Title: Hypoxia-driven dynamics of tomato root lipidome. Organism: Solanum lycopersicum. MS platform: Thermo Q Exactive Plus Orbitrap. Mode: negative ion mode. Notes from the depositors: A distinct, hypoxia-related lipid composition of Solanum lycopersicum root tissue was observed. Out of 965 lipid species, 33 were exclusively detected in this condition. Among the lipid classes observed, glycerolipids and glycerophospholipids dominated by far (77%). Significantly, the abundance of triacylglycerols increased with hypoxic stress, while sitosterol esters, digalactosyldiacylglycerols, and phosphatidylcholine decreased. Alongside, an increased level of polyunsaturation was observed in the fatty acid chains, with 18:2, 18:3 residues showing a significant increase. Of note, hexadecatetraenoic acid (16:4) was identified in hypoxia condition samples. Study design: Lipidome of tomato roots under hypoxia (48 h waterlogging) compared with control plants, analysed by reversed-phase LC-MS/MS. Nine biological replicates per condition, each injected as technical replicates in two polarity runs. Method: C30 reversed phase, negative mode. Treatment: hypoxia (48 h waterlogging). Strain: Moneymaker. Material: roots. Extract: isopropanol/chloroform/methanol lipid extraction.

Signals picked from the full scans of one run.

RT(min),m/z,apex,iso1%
1.65,115.9150,1.5e5,-
1.65,146.9378,1.4e5,-
1.65,115.9229,1.4e5,-
1.65,179.8915,1.4e5,-
1.65,144.9162,1.2e5,-
1.65,144.9272,1.0e5,-
1.65,187.9259,9.4e4,-
1.65,267.1965,9.0e4,-
1.65,116.9308,8.7e4,-
1.65,225.8970,7.8e4,-
1.65,539.1099,7.6e4,-
1.65,207.9307,6.8e4,-
1.65,191.9188,6.7e4,-
1.65,436.1195,6.1e4,-
1.65,362.8755,5.7e4,-
1.65,431.1477,5.4e4,-
1.68,353.2006,4.1e5,27
1.68,115.9607,1.5e5,-
1.68,171.1381,7.0e4,-
1.68,536.2997,5.7e4,-
1.68,195.9304,5.2e4,-
1.70,160.9344,4.6e5,-
1.70,180.9726,3.1e5,-
1.70,442.1803,2.7e5,-
1.70,317.1329,1.4e5,-
1.70,541.1017,1.3e5,-
1.70,215.8454,1.2e5,-
1.70,159.9381,1.2e5,-
1.70,154.9732,1.1e5,-
1.70,159.0409,9.3e4,-
1.70,490.7859,6.3e4,-
1.70,359.9799,5.9e4,-
1.70,527.2076,5.5e4,-
1.70,125.0958,5.3e4,-
1.73,130.9277,5.1e5,-
1.73,121.0281,4.5e5,-
1.73,562.3150,3.5e5,39
1.73,147.9200,3.1e5,-
1.73,293.2123,3.0e5,-
1.73,271.0645,3.0e5,-
1.73,206.9721,2.5e5,-
1.73,148.9177,2.1e5,-
1.73,229.1806,1.6e5,-
1.73,196.9212,1.5e5,-
1.73,277.1446,1.3e5,-
1.73,249.9782,1.1e5,-
1.73,144.8653,1.1e5,-
1.73,144.9586,9.2e4,-
1.73,275.1689,8.5e4,-
1.73,228.9938,7.8e4,-
1.73,221.8784,7.2e4,-
1.73,230.9556,6.8e4,-
1.73,383.0927,5.9e4,-
1.73,323.8846,5.1e4,-
1.76,474.2625,3.4e5,26
1.76,351.2211,2.9e5,-
1.76,315.2541,1.9e5,22
1.76,115.8784,1.9e5,-
1.76,279.1636,1.5e5,-
1.76,178.9769,1.5e5,-
1.76,151.9878,1.1e5,-
1.76,116.8859,9.2e4,-
1.76,415.3178,8.5e4,-
1.76,198.9215,8.1e4,-
1.76,218.8775,6.8e4,-
1.76,126.0184,6.0e4,-
1.76,255.1966,5.9e4,-
1.76,152.9774,5.8e4,-
1.76,324.2265,5.3e4,-
1.76,393.2494,5.1e4,-
1.78,101.9227,1.9e5,-
1.78,397.2265,1.9e5,-
1.78,158.9675,1.5e5,-
1.78,148.9379,1.3e5,-
1.78,116.9230,8.6e4,-
1.78,115.9248,7.9e4,-
1.78,241.0869,5.4e4,-
1.81,161.9345,7.0e4,-
1.84,118.9314,1.5e5,-
1.84,158.9110,9.9e4,-
1.84,112.9461,9.4e4,-
1.84,362.9706,9.0e4,-
1.84,116.8871,7.9e4,-
1.84,158.9892,7.0e4,-
1.84,293.0201,5.6e4,-
1.86,291.2004,4.2e5,17
1.86,295.2278,3.0e5,-
1.86,249.1494,1.8e5,-
1.86,316.0620,1.6e5,-
1.86,303.1536,1.1e5,-
1.86,281.1759,7.3e4,-
1.86,441.1098,7.1e4,-
1.86,263.1653,6.3e4,-
1.86,159.9816,5.3e4,-
1.89,115.9236,1.9e5,-
1.89,393.1042,1.5e5,-
1.89,144.9282,1.3e5,-
1.89,193.9309,7.7e4,-
1.89,380.0933,7.3e4,-
1.89,299.2229,7.0e4,-
